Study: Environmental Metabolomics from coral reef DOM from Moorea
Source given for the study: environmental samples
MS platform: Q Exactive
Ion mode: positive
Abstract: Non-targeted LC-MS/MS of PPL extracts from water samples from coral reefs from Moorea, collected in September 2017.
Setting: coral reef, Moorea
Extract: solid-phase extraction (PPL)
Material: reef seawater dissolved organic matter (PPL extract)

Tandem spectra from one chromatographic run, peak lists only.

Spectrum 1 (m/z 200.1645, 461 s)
mzs = [81.0701,85.0650,91.0543,95.0856,97.0649,99.0805,105.0700,119.0855,121.1014,123.1168,137.1325,147.1170,165.1276,183.1382];
intensities = [100,50,10,95,9,9,15,13,12,15,9,59,41,19];

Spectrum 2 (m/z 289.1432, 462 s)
mzs = [81.0701,93.0700,105.0700,107.0856,121.0649,147.0442,149.0599,151.0755,197.1326,207.1171,225.1276,243.1381,271.1329,289.1434];
intensities = [17,91,36,27,25,24,16,75,27,31,76,61,18,100];

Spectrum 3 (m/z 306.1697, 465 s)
mzs = [81.0700,93.0699,105.0699,107.0855,121.0648,147.0441,149.0597,151.0754,197.1325,207.1169,225.1275,243.1379,271.1327,289.1432];
intensities = [4,18,6,6,5,7,5,28,7,8,27,40,17,100];

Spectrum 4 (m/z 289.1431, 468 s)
mzs = [93.0699,105.0699,107.0856,121.0648,147.0442,149.0599,151.0755,155.0856,197.1325,207.1171,225.1276,243.1380,271.1329,289.1436];
intensities = [100,38,34,21,18,22,89,19,30,28,77,63,27,58];

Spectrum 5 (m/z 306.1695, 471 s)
mzs = [81.0701,93.0700,105.0699,107.0856,147.0441,149.0598,151.0755,197.1325,199.1482,207.1171,225.1277,243.1380,271.1328,289.1433];
intensities = [7,19,12,8,7,12,34,13,7,14,48,60,43,100];

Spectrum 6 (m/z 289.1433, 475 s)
mzs = [81.0701,93.0700,95.0856,105.0700,121.0649,141.0910,151.0756,177.1274,193.1587,221.1538,225.1279,243.1380,253.1799,289.1430];
intensities = [28,43,24,23,18,21,25,25,29,100,20,25,18,25];

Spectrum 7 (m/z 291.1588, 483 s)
mzs = [93.0699,95.0856,105.0699,107.0856,123.0805,151.0755,153.0911,171.0805,177.0912,217.1587,227.1432,245.1537,273.1485,291.1585];
intensities = [21,11,9,25,24,83,90,9,16,13,33,60,27,100];

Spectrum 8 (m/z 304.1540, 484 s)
mzs = [147.0440,149.0596,207.1168,208.0882,223.1118,241.1222,269.1169,287.1273];
intensities = [41,12,4,3,100,37,21,65];

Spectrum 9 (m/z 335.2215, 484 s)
mzs = [95.0856,159.1170,167.0706,171.1166,173.1327,185.1324,205.1224,217.1223,219.1380,243.1379,299.1998,305.2109,317.2107,335.2212];
intensities = [33,25,22,25,38,22,31,30,30,40,53,59,100,59];

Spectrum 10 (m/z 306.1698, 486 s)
mzs = [93.0700,95.0856,105.0700,121.0649,123.0806,149.0599,151.0756,187.1119,197.1327,207.1172,225.1280,243.1382,271.1331,289.1435];
intensities = [44,23,21,17,11,12,57,10,22,9,50,45,100,83];

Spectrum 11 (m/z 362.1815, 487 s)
mzs = [87.0443,125.0600,143.0704,155.0705,173.0812,241.1069,259.1177,345.1548];
intensities = [12,4,23,100,10,9,17,19];

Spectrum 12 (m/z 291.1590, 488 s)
mzs = [93.0700,107.0856,123.0806,143.0856,151.0756,153.0912,157.1012,199.1488,217.1590,227.1433,245.1539,273.1488,273.1842,291.1587];
intensities = [27,27,18,14,65,82,16,22,19,32,93,39,14,100];

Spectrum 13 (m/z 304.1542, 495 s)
mzs = [147.0442,149.0598,173.0598,207.1170,208.0883,223.1120,241.1224,269.1172,287.1277,304.1548];
intensities = [50,40,3,5,4,100,42,19,65,3];

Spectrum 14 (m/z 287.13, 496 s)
mzs = [147.0442,149.0599,173.0600,208.0886,223.1121,226.2169,241.1224,269.1177,270.2428,287.1277];
intensities = [41,32,3,5,62,100,13,5,13,13];

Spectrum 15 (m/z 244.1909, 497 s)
mzs = [81.0701,83.0857,93.0700,95.0856,107.0856,121.1012,149.1327,159.1170,166.1592,167.1432,177.1275,184.1698,194.1541,212.1647];
intensities = [6,8,6,3,6,4,26,5,20,13,4,4,5,100];

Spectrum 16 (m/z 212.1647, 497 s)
mzs = [81.0701,83.0858,93.0701,95.0856,97.0649,107.0857,111.0805,121.1013,135.1168,149.1327,166.1593,167.1433,184.1698,212.1644];
intensities = [22,29,24,14,12,21,12,13,11,54,82,21,13,100];

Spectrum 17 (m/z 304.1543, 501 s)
mzs = [147.0440,149.0596,173.0596,223.1118,241.1223,269.1170,287.1275];
intensities = [100,9,4,46,47,17,68];

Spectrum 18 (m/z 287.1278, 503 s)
mzs = [81.0702,93.0701,95.0856,147.0442,149.0599,173.0600,208.0886,223.1122,241.1222,269.1180,287.1281];
intensities = [3,3,3,100,13,6,4,44,21,6,16];

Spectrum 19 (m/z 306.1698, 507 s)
mzs = [93.0700,95.0856,105.0700,107.0857,121.0649,147.0443,149.0600,151.0756,197.1327,207.1172,225.1280,243.1382,271.1332,289.1435];
intensities = [50,14,21,16,13,19,25,67,19,15,42,100,65,77];

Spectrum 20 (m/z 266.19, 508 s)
mzs = [100.1122,143.1180,225.1965,266.1906];
intensities = [19,3,93,100];

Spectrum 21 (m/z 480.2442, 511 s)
mzs = [87.0442,101.0598,119.0704,155.0704,173.0810,187.0968,191.0915,205.1073,241.1071,259.1177,291.1438,345.1543,377.1808,447.3474];
intensities = [43,21,22,100,27,7,6,19,9,24,18,4,4,4];

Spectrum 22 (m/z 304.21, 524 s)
mzs = [113.0598,147.0441,149.0598,173.0599,208.0884,223.1120,241.1225,269.1171,286.2522,287.1277,304.2057];
intensities = [5,36,9,2,3,25,8,13,1,9,100];

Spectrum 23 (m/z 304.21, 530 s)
mzs = [81.0701,113.0598,147.0441,149.0598,173.0599,208.0883,213.0551,223.1120,241.1224,269.1170,286.2526,287.1276,304.2057];
intensities = [1,2,23,4,2,2,1,19,6,5,1,10,100];

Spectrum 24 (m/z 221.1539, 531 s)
mzs = [93.0699,95.0492,105.0699,107.0856,119.0856,121.1012,145.1012,147.0804,159.1170,161.1326,163.1117,185.1326,203.1432,221.1537];
intensities = [7,100,6,6,8,6,7,5,6,9,7,11,13,19];

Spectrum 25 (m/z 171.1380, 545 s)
mzs = [79.0545,81.0701,83.0493,83.0857,89.0710,93.0700,95.0855,97.0649,99.0805,101.0597,111.1169,121.1012,139.1118,171.1378];
intensities = [8,5,17,6,11,12,5,12,53,3,6,5,48,100];

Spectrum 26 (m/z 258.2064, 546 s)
mzs = [81.0701,83.0857,93.0699,95.0856,97.1012,107.0856,121.1012,163.1482,173.1326,180.1748,181.1587,198.1853,208.1696,226.1804];
intensities = [9,7,4,7,5,8,6,21,8,23,10,4,5,100];

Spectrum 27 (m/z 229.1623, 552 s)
mzs = [77.0058,81.0701,83.0857,91.0212,95.0856,97.1013,105.0371,109.1013,111.1169,121.1014,123.1169,137.1327,179.1796,229.1622];
intensities = [6,9,7,3,14,8,4,13,2,2,11,2,4,100];

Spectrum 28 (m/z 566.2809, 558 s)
mzs = [87.0442,101.0597,119.0703,155.0704,173.0809,187.0966,205.1070,241.1066,259.1170,291.1437,345.1557,377.1801,447.3488];
intensities = [29,12,11,100,20,4,11,13,19,14,6,5,6];

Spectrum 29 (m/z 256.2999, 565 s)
mzs = [144.1748,185.1196,256.2998];
intensities = [14,1,100];

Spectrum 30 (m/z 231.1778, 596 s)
mzs = [77.0058,81.0701,83.0857,87.0264,91.0213,95.0856,97.1012,101.0420,105.0369,109.1013,111.1169,115.0577,129.0734,231.1778];
intensities = [8,5,13,7,4,6,12,3,3,4,6,4,3,100];

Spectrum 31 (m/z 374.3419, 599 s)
mzs = [83.0856,85.1013,114.1277,126.1277,127.1481,135.0804,166.1226,191.1429,248.2006,261.2212,292.2629,356.3309,374.3402];
intensities = [1,11,11,2,1,3,2,1,2,2,2,1,100];

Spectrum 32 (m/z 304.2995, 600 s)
mzs = [91.0542,212.2372,304.2992];
intensities = [44,26,100];

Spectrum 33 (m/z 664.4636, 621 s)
mzs = [87.0441,89.0598,121.0648,131.0704,133.0859,147.0804,165.0910,175.0964,177.1124,233.1900,277.2159,321.2422,647.4384,664.4655];
intensities = [23,100,23,9,71,14,15,7,24,28,44,10,12,9];

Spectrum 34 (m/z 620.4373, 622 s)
mzs = [87.0442,89.0598,121.0648,131.0703,133.0860,147.0804,165.0911,177.1124,233.1900,277.2160,321.2422,491.2850,603.4105,620.4395];
intensities = [18,100,24,8,76,13,19,22,29,47,11,8,19,8];

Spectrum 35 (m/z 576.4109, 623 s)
mzs = [87.0442,89.0598,121.0649,133.0860,147.0804,165.0912,177.1124,209.1175,233.1902,270.3155,277.2162,321.2425,447.2591,559.3846];
intensities = [15,100,32,77,15,24,24,10,29,17,50,10,16,24];

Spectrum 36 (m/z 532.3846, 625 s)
mzs = [87.0441,89.0598,93.0700,121.0648,133.0860,147.0805,165.0912,177.1125,209.1171,233.1901,277.2160,321.2423,403.2327,515.3580];
intensities = [11,100,7,48,81,19,36,23,17,35,49,13,42,39];

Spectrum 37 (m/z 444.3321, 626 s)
mzs = [89.0598,93.0699,121.0649,133.0860,147.0809,165.0912,177.1127,199.0734,209.1172,233.1896,277.2157,315.1802,412.3582,427.3059];
intensities = [57,11,60,45,8,43,9,10,17,13,16,100,23,28];

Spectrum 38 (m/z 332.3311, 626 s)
mzs = [91.0543,240.2687,332.3310];
intensities = [38,22,100];

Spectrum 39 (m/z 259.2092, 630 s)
mzs = [77.0058,81.0701,83.0857,85.1013,87.0264,91.0212,95.0856,97.1012,105.0369,111.1169,115.0576,119.0526,133.0682,259.2089];
intensities = [12,3,12,5,3,4,3,10,3,4,2,2,3,100];

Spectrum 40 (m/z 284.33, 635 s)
mzs = [81.0700,95.0855,109.1011,234.2299,284.3309];
intensities = [1,1,1,1,100];

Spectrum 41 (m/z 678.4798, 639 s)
mzs = [85.1013,87.0442,89.0598,121.0648,131.0704,133.0860,147.0805,149.0961,165.0912,177.1124,247.2056,291.2317,382.3473,661.4550];
intensities = [18,22,100,19,9,72,12,9,12,22,21,37,12,7];

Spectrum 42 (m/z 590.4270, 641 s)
mzs = [85.1014,87.0442,89.0598,121.0649,133.0860,147.0805,149.0960,165.0912,177.1124,209.1173,247.2057,291.2317,447.2584,573.4007];
intensities = [19,15,100,31,70,12,11,19,20,8,25,39,9,14];

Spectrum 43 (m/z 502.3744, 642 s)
mzs = [85.1014,89.0598,93.0700,121.0649,133.0860,147.0806,149.0963,165.0912,177.1125,209.1174,247.2058,291.2317,359.2068,485.3475];
intensities = [23,100,8,57,71,13,8,43,19,16,24,41,49,27];

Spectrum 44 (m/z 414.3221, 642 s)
mzs = [85.1013,89.0598,93.0699,121.0648,133.0860,147.0805,165.0912,177.1125,209.1173,247.2059,271.1540,291.2318,397.2953,414.3159];
intensities = [21,49,7,66,26,6,45,7,12,5,100,5,7,18];

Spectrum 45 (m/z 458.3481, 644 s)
mzs = [85.1014,89.0598,93.0699,121.0649,133.0860,147.0805,149.0964,165.0912,209.1174,247.2057,291.2323,315.1804,426.3744,441.3221];
intensities = [24,100,16,89,81,13,13,55,28,14,24,98,14,24];

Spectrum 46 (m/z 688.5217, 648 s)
mzs = [85.1013,87.0441,89.0598,97.1011,117.0909,131.0703,133.0860,177.1123,257.2477,301.2737,447.3475,671.4965,688.5189];
intensities = [17,10,100,4,9,3,55,17,5,4,3,4,3];

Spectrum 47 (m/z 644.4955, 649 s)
mzs = [85.1014,87.0442,89.0598,97.1013,117.0911,133.0860,177.1123,257.2478,301.2737,447.3472,627.4696];
intensities = [16,8,100,4,9,56,18,6,4,4,4];

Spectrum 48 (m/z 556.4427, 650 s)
mzs = [85.1014,87.0442,89.0598,97.1013,111.1169,117.0911,133.0860,177.1123,257.2476,301.2735,371.2282,539.4159];
intensities = [17,5,100,4,3,6,56,18,7,4,4,7];

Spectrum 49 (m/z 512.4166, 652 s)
mzs = [85.1014,87.0442,89.0598,97.1013,111.1170,117.0911,133.0861,177.1124,257.2477,301.2737,327.2015,495.3896];
intensities = [17,3,100,4,3,5,55,16,7,4,8,12];

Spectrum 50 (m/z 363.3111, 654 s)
mzs = [85.1014,89.0598,107.0704,133.0861,151.0966,177.1124,195.1229,363.3155];
intensities = [16,100,5,35,5,6,18,4];

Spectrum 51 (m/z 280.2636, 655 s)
mzs = [81.0701,83.0857,95.0856,97.1013,107.0856,109.1013,121.1013,123.1169,133.1013,135.1169,149.1327,245.2265,263.2370,280.2628];
intensities = [87,56,100,45,23,69,31,38,26,27,26,51,84,58];

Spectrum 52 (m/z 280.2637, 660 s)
mzs = [81.0701,83.0858,93.0700,95.0857,97.1013,109.1014,121.1013,123.1168,133.1013,149.1324,161.1329,245.2266,263.2369,280.2596];
intensities = [88,57,24,88,42,73,30,33,29,23,24,66,100,84];

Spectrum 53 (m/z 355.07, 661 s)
mzs = [91.0575,99.0918,100.0758,103.0752,114.0735,117.1019,266.9980,268.9783,285.0097,303.0203,314.2588,355.0706];
intensities = [100,3,11,3,8,4,4,20,99,17,5,76];

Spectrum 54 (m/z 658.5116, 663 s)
mzs = [85.1014,87.0443,89.0599,97.1015,117.0911,131.0707,133.0861,177.1127,221.1391,227.2010,271.2632,447.3488,459.2802,641.4841];
intensities = [16,8,100,4,10,3,61,18,4,12,6,5,3,5];

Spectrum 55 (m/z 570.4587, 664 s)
mzs = [85.1014,87.0443,89.0599,97.1014,117.0911,133.0861,177.1124,223.0642,227.2011,237.0796,271.2633,299.0619,371.2281,553.4317];
intensities = [17,5,100,4,6,58,20,5,4,11,6,5,6,9];

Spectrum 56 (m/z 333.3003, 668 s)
mzs = [85.1014,89.0599,107.0703,133.0861,151.0967,283.2414];
intensities = [16,100,7,25,42,3];

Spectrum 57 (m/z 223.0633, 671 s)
mzs = [78.9549,88.0698,107.0861,120.8499,209.0435,223.0636];
intensities = [12,17,22,16,17,100];

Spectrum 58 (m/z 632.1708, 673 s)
mzs = [91.0575,167.0556,223.0641,225.0426,227.0212,268.9793,285.0093,299.0616,301.0576,303.0395,355.0705,359.0283,377.0579,429.0885];
intensities = [85,18,55,50,13,14,95,100,12,32,96,81,12,17];

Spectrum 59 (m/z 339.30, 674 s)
mzs = [81.0701,83.0857,95.0856,97.1013,109.1014,121.1011,123.1169,137.1324,149.1322,163.1481,209.1537,304.2637,305.2467,321.2903];
intensities = [58,42,97,37,100,41,59,50,34,33,62,46,44,85];

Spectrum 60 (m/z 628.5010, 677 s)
mzs = [83.0859,85.1014,87.0443,89.0599,97.1014,111.1171,117.0911,133.0861,177.1125,221.1387,285.2787,329.3050,447.3463,611.4733];
intensities = [4,16,6,100,5,3,6,56,18,3,6,3,3,5];

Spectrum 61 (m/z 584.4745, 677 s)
mzs = [83.0858,85.1014,87.0443,89.0599,97.1014,117.0912,133.0861,177.1124,285.2790,329.3052,371.2281,567.4479];
intensities = [4,17,6,100,6,6,56,19,6,3,6,8];

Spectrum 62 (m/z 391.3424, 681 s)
mzs = [83.0856,85.1013,89.0599,107.0704,133.0861,151.0970,177.1128,195.1230,350.2596,391.3365];
intensities = [3,17,100,6,44,9,8,24,4,6];

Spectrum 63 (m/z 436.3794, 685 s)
mzs = [95.0856,109.1013,119.0858,137.0962,154.1228,171.1381,172.1334,418.3678];
intensities = [3,15,3,5,87,5,100,5];

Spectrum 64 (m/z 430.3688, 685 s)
mzs = [81.0701,93.0700,95.0854,98.0965,105.0699,107.0855,109.1012,110.0967,133.1013,150.1275,151.1119,168.1385,263.2370,430.3677];
intensities = [16,100,11,9,10,14,9,20,84,12,66,54,11,65];

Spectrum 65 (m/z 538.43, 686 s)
mzs = [91.0576,225.0443,283.2626,285.0105,299.0614,300.0636,371.0650,372.0659,373.0627,418.9941,419.9955,420.9905];
intensities = [9,8,100,5,5,5,16,34,7,7,19,5];

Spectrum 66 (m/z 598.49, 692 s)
mzs = [83.0856,85.1014,87.0441,89.0598,97.1014,111.1170,117.0909,133.0860,177.1124,299.2944,371.2274,447.3459,581.4617];
intensities = [4,18,5,100,7,3,5,55,17,6,4,4,6];

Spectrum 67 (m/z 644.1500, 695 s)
mzs = [91.0575,107.0523,149.0450,167.0556,237.0793,285.0110,297.0459,299.0617,359.0287,371.0649,387.0605,418.9967,475.0031,563.0750];
intensities = [72,20,32,86,20,18,34,100,52,88,54,35,51,70];

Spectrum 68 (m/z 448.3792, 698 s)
mzs = [81.0701,95.0856,109.1013,137.0961,154.1228,156.1386,186.1490,398.3420,416.3533,448.3812];
intensities = [3,4,8,4,46,4,100,3,8,46];

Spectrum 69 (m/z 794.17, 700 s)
mzs = [91.0575,149.0451,167.0556,181.0725,225.0444,237.0797,239.0952,299.0614,344.9756,359.0291,371.0641,418.9980,534.9688,608.9897];
intensities = [100,20,67,24,19,17,18,25,24,27,34,26,19,26];

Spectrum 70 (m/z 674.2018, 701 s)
mzs = [91.0575,107.0525,163.0609,167.0554,181.0712,237.0796,253.0743,285.0100,299.0617,355.0705,359.0302,371.0647,418.9979,593.1229];
intensities = [23,10,10,10,24,58,100,16,28,32,10,23,10,13];

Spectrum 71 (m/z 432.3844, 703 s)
mzs = [81.0701,91.0542,93.0700,98.0965,105.0699,107.0856,109.1013,110.0965,133.1012,150.1278,151.1119,168.1384,282.2789,432.3828];
intensities = [12,9,100,18,8,11,6,19,85,15,60,42,17,14];

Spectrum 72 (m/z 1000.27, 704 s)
mzs = [91.0574,149.0450,167.0556,223.0640,225.0433,268.9792,281.0507,285.0096,299.0616,355.0703,359.0290,371.1020,373.0797,429.0890];
intensities = [62,7,21,40,38,9,11,54,95,100,60,19,10,30];

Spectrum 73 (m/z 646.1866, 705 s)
mzs = [91.0575,167.0559,171.1382,223.0637,225.0429,227.0226,237.0797,281.0517,285.0091,299.0620,355.0706,359.0288,373.0811,429.0901];
intensities = [69,22,16,35,76,12,11,11,45,96,100,58,14,46];

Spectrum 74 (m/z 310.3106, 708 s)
mzs = [81.0702,83.0857,95.0855,97.1011,107.0857,111.0809,111.1171,114.0911,121.1013,135.1171,275.2735,278.1894,293.2841,310.3071];
intensities = [12,36,29,28,9,9,12,10,11,25,26,8,33,100];

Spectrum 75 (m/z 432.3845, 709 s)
mzs = [81.0702,91.0542,93.0700,98.0965,105.0701,107.0857,109.1013,110.0965,133.1013,150.1280,151.1119,168.1385,282.2789,432.3847];
intensities = [10,6,100,10,8,9,7,21,78,16,64,53,17,32];

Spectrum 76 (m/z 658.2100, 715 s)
mzs = [91.0575,167.0556,181.0712,223.0636,225.0435,227.2009,237.0796,239.0951,253.0743,285.0098,299.0616,327.0935,355.0706,373.0807];
intensities = [32,8,6,7,8,7,82,14,7,37,28,14,100,11];

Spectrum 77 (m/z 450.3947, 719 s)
mzs = [95.0856,109.1014,137.0962,154.1228,186.1491];
intensities = [3,12,4,68,100];

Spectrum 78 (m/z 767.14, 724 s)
mzs = [91.0576,167.0558,168.0549,169.0522,286.0092,287.0073,309.9587,357.0674,358.0695,420.9933,421.9921,422.9901,531.2524,767.1385];
intensities = [35,4,4,4,4,6,4,15,7,7,5,4,4,100];

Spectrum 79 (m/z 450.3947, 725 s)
mzs = [109.1015,119.0857,137.0965,154.1229,186.1491];
intensities = [11,3,4,62,100];

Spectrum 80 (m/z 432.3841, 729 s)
mzs = [81.0702,91.0544,93.0701,95.0857,109.0648,110.0965,117.0701,119.0857,136.1123,138.1278,151.1120,168.1386,400.3575];
intensities = [3,22,39,4,3,5,3,85,100,5,40,43,7];

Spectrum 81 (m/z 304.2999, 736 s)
mzs = [80.0497,91.0544,212.2379,304.2997];
intensities = [19,1,1,100];

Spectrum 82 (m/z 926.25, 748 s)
mzs = [91.0574,149.0451,167.0557,223.0639,225.0433,281.0526,285.0097,299.0615,303.0207,355.0703,359.0290,371.1019,373.0813,429.0889];
intensities = [73,11,30,35,41,11,69,100,10,100,72,19,9,28];

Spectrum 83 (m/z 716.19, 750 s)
mzs = [91.0575,107.0524,167.0552,181.0711,223.0648,225.0435,237.0795,285.0096,299.0609,311.0972,355.0707,359.0287,371.0649,445.0840];
intensities = [14,6,8,11,7,5,100,10,8,4,10,21,48,26];

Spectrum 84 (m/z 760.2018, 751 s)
mzs = [91.0575,167.0557,186.1490,223.0640,225.0432,227.0239,281.0505,285.0096,299.0620,355.0703,359.0294,371.1030,373.0814,429.0882];
intensities = [60,15,14,47,44,10,10,52,100,100,36,22,13,23];

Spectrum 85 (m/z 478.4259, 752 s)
mzs = [182.1542,214.1803,446.3990];
intensities = [71,100,9];

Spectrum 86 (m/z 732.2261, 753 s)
mzs = [91.0575,154.1226,167.0552,186.1492,223.0636,225.0433,237.0795,285.0105,299.0607,311.0973,355.0702,359.0288,429.0896];
intensities = [6,3,4,11,3,3,100,3,4,3,8,12,6];

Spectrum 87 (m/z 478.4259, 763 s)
mzs = [109.1013,137.0962,154.1228,186.1490,446.4003];
intensities = [10,4,59,100,4];

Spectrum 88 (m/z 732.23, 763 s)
mzs = [91.0574,186.1491,223.0638,237.0794,253.0742,285.0101,299.0613,311.0977,355.0702,359.0289,429.0889];
intensities = [8,4,5,100,4,6,12,4,17,8,6];

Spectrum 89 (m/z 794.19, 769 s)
mzs = [91.0574,167.0556,237.0794,238.0802,239.0751,285.0098,299.0611,300.0609,301.0598,355.0693,357.0682,359.0278,361.0266,447.0811];
intensities = [100,40,58,26,39,27,44,26,43,27,47,33,42,28];

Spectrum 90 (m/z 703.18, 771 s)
mzs = [90.9768,91.0575,149.0453,158.9644,167.0558,226.9518,239.0956,299.0623,300.0638,362.9261,415.0376,416.0358,461.9507,654.0864];
intensities = [42,48,23,52,50,100,18,21,16,15,15,18,21,16];

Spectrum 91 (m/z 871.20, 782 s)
mzs = [91.0574,158.9648,167.0559,226.9527,237.0805,285.0099,287.0085,299.0618,300.0619,301.0600,357.0677,358.0727,361.0266,871.2017];
intensities = [14,3,3,9,4,3,4,4,4,3,14,3,4,100];

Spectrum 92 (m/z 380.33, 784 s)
mzs = [90.9767,107.9669,142.9387,158.9644,175.9544,226.9516,243.9425,339.1575,380.3314];
intensities = [12,11,1,6,2,2,1,2,100];

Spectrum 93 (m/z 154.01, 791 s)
mzs = [84.9598,89.0020,90.0007,99.0060,99.9869,101.0111,102.9704,112.9667,112.9785,113.9639,117.9977,119.9571,130.9780,130.9891];
intensities = [90,21,64,27,17,48,20,100,14,18,14,15,34,27];
